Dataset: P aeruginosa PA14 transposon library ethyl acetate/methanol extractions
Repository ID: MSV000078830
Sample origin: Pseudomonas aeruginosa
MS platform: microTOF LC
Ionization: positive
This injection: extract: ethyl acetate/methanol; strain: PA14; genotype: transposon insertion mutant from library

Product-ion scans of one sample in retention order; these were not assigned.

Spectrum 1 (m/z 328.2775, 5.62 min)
| Mass | Abundance |
| ----- | ----- |
| 149.128 | 19 |
| 159.070 | 27 |
| 172.079 | 49 |
| 184.076 | 51 |
| 185.081 | 24 |
| 188.071 | 15 |
| 191.055 | 15 |
| 253.117 | 15 |
| 326.249 | 100 |
| 326.381 | 24 |

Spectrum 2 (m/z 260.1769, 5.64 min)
| Mass | Abundance |
| ----- | ----- |
| 146.058 | 30 |
| 147.061 | 44 |
| 158.061 | 64 |
| 172.070 | 30 |
| 175.066 | 100 |
| 176.067 | 62 |
| 186.090 | 30 |
| 201.067 | 40 |
| 202.081 | 26 |
| 245.094 | 35 |

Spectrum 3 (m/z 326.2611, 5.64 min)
| Mass | Abundance |
| ----- | ----- |
| 146.030 | 18 |
| 159.068 | 34 |
| 168.080 | 19 |
| 171.035 | 15 |
| 172.076 | 46 |
| 184.075 | 100 |
| 185.081 | 51 |
| 190.018 | 16 |
| 198.087 | 20 |
| 203.015 | 15 |

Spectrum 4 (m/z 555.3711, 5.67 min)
| Mass | Abundance |
| ----- | ----- |
| 187.053 | 17 |
| 211.133 | 38 |
| 239.160 | 19 |
| 357.188 | 89 |
| 358.190 | 27 |
| 385.226 | 35 |
| 407.277 | 29 |
| 409.292 | 100 |
| 410.305 | 20 |
| 553.332 | 53 |

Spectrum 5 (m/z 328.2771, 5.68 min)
| Mass | Abundance |
| ----- | ----- |
| 123.114 | 15 |
| 159.067 | 60 |
| 163.004 | 17 |
| 172.075 | 62 |
| 185.084 | 16 |
| 188.236 | 16 |
| 198.090 | 17 |
| 212.097 | 15 |
| 303.064 | 15 |
| 326.247 | 100 |

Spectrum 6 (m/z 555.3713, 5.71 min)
| Mass | Abundance |
| ----- | ----- |
| 211.131 | 58 |
| 239.161 | 29 |
| 268.170 | 9 |
| 313.098 | 16 |
| 357.188 | 48 |
| 358.197 | 10 |
| 385.218 | 34 |
| 407.281 | 12 |
| 409.292 | 100 |
| 410.294 | 19 |

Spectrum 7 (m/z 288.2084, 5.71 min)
| Mass | Abundance |
| ----- | ----- |
| 147.088 | 13 |
| 148.071 | 19 |
| 158.062 | 13 |
| 159.069 | 22 |
| 175.062 | 54 |
| 186.056 | 100 |
| 187.060 | 27 |
| 188.073 | 23 |
| 212.098 | 13 |
| 286.178 | 77 |

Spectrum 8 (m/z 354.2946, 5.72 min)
| Mass | Abundance |
| ----- | ----- |
| 159.071 | 65 |
| 172.080 | 99 |
| 173.084 | 100 |
| 197.012 | 35 |
| 198.087 | 29 |
| 256.184 | 28 |
| 352.266 | 45 |

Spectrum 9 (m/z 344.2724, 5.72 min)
| Mass | Abundance |
| ----- | ----- |
| 159.065 | 74 |
| 162.055 | 46 |
| 172.075 | 41 |
| 175.069 | 100 |
| 184.080 | 33 |
| 186.091 | 56 |
| 191.099 | 31 |
| 229.156 | 43 |
| 325.136 | 57 |
| 342.257 | 34 |

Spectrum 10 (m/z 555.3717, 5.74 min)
| Mass | Abundance |
| ----- | ----- |
| 169.052 | 12 |
| 187.060 | 14 |
| 211.135 | 50 |
| 212.137 | 15 |
| 239.168 | 14 |
| 268.177 | 11 |
| 357.191 | 67 |
| 358.192 | 17 |
| 385.220 | 28 |
| 409.294 | 100 |

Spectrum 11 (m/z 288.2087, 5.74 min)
| Mass | Abundance |
| ----- | ----- |
| 147.067 | 24 |
| 158.062 | 19 |
| 159.065 | 32 |
| 174.061 | 23 |
| 175.065 | 89 |
| 186.058 | 33 |
| 188.071 | 70 |
| 212.107 | 21 |
| 235.168 | 21 |
| 286.183 | 100 |

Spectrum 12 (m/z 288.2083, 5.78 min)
| Mass | Abundance |
| ----- | ----- |
| 132.048 | 14 |
| 134.062 | 16 |
| 162.054 | 14 |
| 175.066 | 56 |
| 176.073 | 45 |
| 186.060 | 100 |
| 187.067 | 24 |
| 188.072 | 49 |
| 201.077 | 18 |
| 286.182 | 62 |

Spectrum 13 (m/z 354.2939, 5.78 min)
| Mass | Abundance |
| ----- | ----- |
| 158.062 | 24 |
| 159.066 | 43 |
| 172.079 | 73 |
| 173.080 | 23 |
| 184.074 | 28 |
| 228.144 | 30 |
| 242.160 | 24 |
| 254.006 | 21 |
| 282.187 | 19 |
| 352.266 | 100 |

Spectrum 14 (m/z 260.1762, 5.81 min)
| Mass | Abundance |
| ----- | ----- |
| 146.061 | 21 |
| 175.064 | 100 |
| 176.082 | 38 |
| 186.064 | 19 |
| 188.066 | 22 |
| 202.082 | 22 |
| 204.135 | 19 |
| 242.160 | 22 |
| 244.177 | 43 |
| 245.174 | 17 |

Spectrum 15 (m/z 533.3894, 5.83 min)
| Mass | Abundance |
| ----- | ----- |
| 97.101 | 10 |
| 107.086 | 15 |
| 135.117 | 32 |
| 153.130 | 62 |
| 163.149 | 66 |
| 164.156 | 8 |
| 171.140 | 38 |
| 181.160 | 100 |
| 182.164 | 7 |
| 199.172 | 29 |

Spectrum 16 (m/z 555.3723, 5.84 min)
| Mass | Abundance |
| ----- | ----- |
| 169.049 | 23 |
| 187.063 | 12 |
| 211.133 | 79 |
| 212.135 | 8 |
| 239.160 | 16 |
| 357.189 | 93 |
| 358.200 | 11 |
| 385.223 | 26 |
| 409.292 | 100 |
| 410.297 | 18 |

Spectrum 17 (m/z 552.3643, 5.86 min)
| Mass | Abundance |
| ----- | ----- |
| 169.043 | 17 |
| 187.054 | 7 |
| 211.131 | 68 |
| 226.865 | 10 |
| 239.165 | 19 |
| 246.023 | 7 |
| 357.193 | 57 |
| 385.215 | 24 |
| 409.291 | 100 |
| 410.286 | 13 |

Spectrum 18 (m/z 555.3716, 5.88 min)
| Mass | Abundance |
| ----- | ----- |
| 138.137 | 14 |
| 169.046 | 25 |
| 187.056 | 24 |
| 211.133 | 78 |
| 212.129 | 16 |
| 357.189 | 68 |
| 358.187 | 13 |
| 385.226 | 28 |
| 409.291 | 100 |
| 410.295 | 28 |

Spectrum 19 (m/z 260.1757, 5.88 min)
| Mass | Abundance |
| ----- | ----- |
| 133.053 | 18 |
| 147.070 | 62 |
| 158.069 | 15 |
| 159.067 | 12 |
| 162.053 | 33 |
| 175.065 | 100 |
| 176.082 | 31 |
| 186.074 | 20 |
| 188.067 | 24 |
| 242.159 | 18 |

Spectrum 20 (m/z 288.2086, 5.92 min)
| Mass | Abundance |
| ----- | ----- |
| 146.074 | 34 |
| 147.072 | 33 |
| 159.067 | 26 |
| 175.063 | 77 |
| 176.076 | 42 |
| 186.058 | 100 |
| 187.060 | 46 |
| 204.089 | 24 |
| 271.170 | 23 |
| 286.177 | 74 |

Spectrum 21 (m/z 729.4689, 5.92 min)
| Mass | Abundance |
| ----- | ----- |
| 239.169 | 15 |
| 265.978 | 16 |
| 315.108 | 100 |
| 385.231 | 17 |
| 407.179 | 13 |
| 437.323 | 82 |
| 438.333 | 17 |
| 531.272 | 25 |
| 531.478 | 14 |
| 583.385 | 43 |

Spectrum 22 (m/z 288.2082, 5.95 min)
| Mass | Abundance |
| ----- | ----- |
| 147.072 | 32 |
| 175.061 | 100 |
| 186.055 | 68 |
| 187.067 | 17 |
| 188.070 | 48 |
| 200.066 | 18 |
| 230.112 | 17 |
| 233.139 | 20 |
| 286.183 | 96 |
| 286.346 | 18 |

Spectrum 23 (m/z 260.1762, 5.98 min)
| Mass | Abundance |
| ----- | ----- |
| 132.047 | 13 |
| 159.068 | 17 |
| 163.061 | 11 |
| 167.074 | 12 |
| 172.070 | 11 |
| 175.063 | 100 |
| 176.069 | 29 |
| 186.060 | 24 |
| 187.101 | 11 |
| 188.074 | 15 |

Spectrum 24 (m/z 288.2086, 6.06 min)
| Mass | Abundance |
| ----- | ----- |
| 146.069 | 33 |
| 147.068 | 51 |
| 148.086 | 33 |
| 172.070 | 33 |
| 175.062 | 70 |
| 176.071 | 50 |
| 182.095 | 29 |
| 186.059 | 90 |
| 188.072 | 84 |
| 286.178 | 100 |

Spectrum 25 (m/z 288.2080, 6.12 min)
| Mass | Abundance |
| ----- | ----- |
| 146.061 | 22 |
| 147.064 | 62 |
| 175.064 | 54 |
| 176.065 | 30 |
| 186.057 | 98 |
| 188.077 | 29 |
| 189.077 | 30 |
| 202.079 | 29 |
| 270.184 | 23 |
| 286.181 | 100 |

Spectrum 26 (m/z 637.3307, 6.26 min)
| Mass | Abundance |
| ----- | ----- |
| 147.114 | 17 |
| 163.020 | 8 |
| 261.002 | 9 |
| 337.024 | 44 |
| 393.088 | 34 |
| 394.080 | 12 |
| 469.108 | 10 |
| 525.183 | 31 |
| 581.240 | 100 |
| 582.246 | 21 |

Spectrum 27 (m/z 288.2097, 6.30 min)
| Mass | Abundance |
| ----- | ----- |
| 147.064 | 14 |
| 148.071 | 17 |
| 172.079 | 18 |
| 174.058 | 18 |
| 175.065 | 95 |
| 188.071 | 100 |
| 210.088 | 16 |
| 255.155 | 15 |
| 286.181 | 91 |
| 286.281 | 16 |

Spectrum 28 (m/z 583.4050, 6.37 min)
| Mass | Abundance |
| ----- | ----- |
| 169.056 | 26 |
| 239.166 | 38 |
| 267.196 | 33 |
| 294.218 | 33 |
| 297.233 | 27 |
| 357.191 | 38 |
| 385.223 | 100 |
| 386.232 | 31 |
| 437.325 | 90 |
| 540.346 | 22 |

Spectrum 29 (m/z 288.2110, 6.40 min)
| Mass | Abundance |
| ----- | ----- |
| 146.061 | 28 |
| 147.064 | 20 |
| 159.068 | 39 |
| 162.050 | 25 |
| 175.065 | 90 |
| 184.071 | 34 |
| 186.056 | 81 |
| 188.071 | 80 |
| 198.091 | 30 |
| 286.182 | 100 |

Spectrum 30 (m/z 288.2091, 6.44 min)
| Mass | Abundance |
| ----- | ----- |
| 146.062 | 23 |
| 172.079 | 18 |
| 174.050 | 63 |
| 175.062 | 31 |
| 176.074 | 23 |
| 184.080 | 21 |
| 186.060 | 32 |
| 199.101 | 21 |
| 215.088 | 20 |
| 286.180 | 100 |
